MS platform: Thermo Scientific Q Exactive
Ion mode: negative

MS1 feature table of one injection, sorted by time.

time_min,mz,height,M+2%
6.42,979.679,6.8e4,-
6.42,195.888,6.3e4,-
6.43,927.673,9.2e4,-
6.43,917.009,8.6e4,-
6.43,728.671,8.4e4,-
6.43,942.513,8.2e4,-
6.43,358.480,6.4e4,-
6.43,944.678,1.1e5,-
6.43,92.025,9.2e4,-
6.43,979.012,6.8e4,-
6.44,534.991,1.0e5,-
6.44,876.003,7.9e4,-
6.44,430.982,7.0e4,-
6.44,536.322,6.5e4,-
6.44,87.946,6.3e4,-
6.45,702.501,8.9e4,-
6.45,925.678,1.3e5,-
6.45,756.504,1.1e5,-
6.45,748.334,8.1e4,-
6.45,835.675,7.6e4,-
6.45,840.499,7.1e4,-
6.45,331.978,7.0e4,-
6.45,733.331,5.8e4,-
6.46,625.327,1.2e5,-
6.46,585.998,1.1e5,-
6.46,981.008,8.3e4,-
6.46,520.985,7.1e4,-
6.46,409.486,6.4e4,-
6.46,205.160,6.0e4,-
6.46,764.007,1.1e5,-
6.46,787.998,6.1e4,-
6.46,382.985,5.8e4,-
6.46,769.332,5.8e4,-
6.47,534.324,1.0e5,-
6.47,532.995,6.3e4,-
6.47,916.511,1.2e5,-
6.47,945.342,1.0e5,-
6.47,784.670,8.7e4,-
6.47,931.259,8.2e4,-
6.47,905.257,8.0e4,-
6.47,984.006,7.1e4,-
6.47,436.986,6.7e4,-
6.47,552.326,6.7e4,-
6.47,748.999,6.6e4,-
6.47,747.001,6.1e4,-
6.49,331.961,6.1e4,-
6.49,890.010,8.5e4,-
6.49,603.665,8.2e4,-
6.49,749.667,7.8e4,-
6.49,836.341,7.8e4,-
6.49,620.002,6.8e4,-
6.50,904.259,1.0e5,-
6.50,141.030,8.8e4,-
6.50,905.756,6.7e4,-
6.50,549.331,6.0e4,-
6.50,412.649,5.9e4,-
6.50,931.758,1.0e5,-
6.50,728.670,9.1e4,-
6.50,698.661,9.0e4,-
6.50,358.480,6.4e4,-
6.50,358.462,6.0e4,-
6.50,87.999,6.0e4,-
6.51,566.999,7.9e4,-
6.51,691.339,7.8e4,-
6.51,817.675,7.4e4,-
6.51,383.983,7.0e4,-
6.51,732.665,6.7e4,-
6.51,196.064,6.5e4,-
6.51,327.984,6.3e4,-
6.51,174.964,5.7e4,-
6.51,759.501,5.7e4,-
6.51,535.657,7.9e4,-
6.51,608.325,7.2e4,-
6.51,387.478,7.1e4,-
6.51,979.678,6.3e4,-
6.52,729.503,7.2e4,-
6.52,948.005,7.8e4,-
6.52,733.996,7.4e4,-
6.52,930.761,6.9e4,-
6.52,932.258,6.7e4,-
6.53,822.335,7.0e4,-
6.53,731.502,6.1e4,-
6.53,705.497,6.1e4,-
6.53,903.759,5.9e4,-
6.54,703.500,9.3e4,-
6.54,590.657,8.7e4,-
6.54,875.337,8.0e4,-
6.54,448.650,7.7e4,-
6.55,917.010,1.1e5,-
6.55,835.507,7.8e4,-
6.55,500.655,6.8e4,-
6.55,924.346,6.3e4,-
6.56,947.006,1.0e5,-
6.57,83.025,3.9e5,-
6.57,927.009,9.9e4,-
6.57,92.025,9.8e4,-
6.57,757.502,8.3e4,-
6.57,798.677,5.9e4,-
6.57,569.660,5.8e4,-
6.58,769.332,7.8e4,-
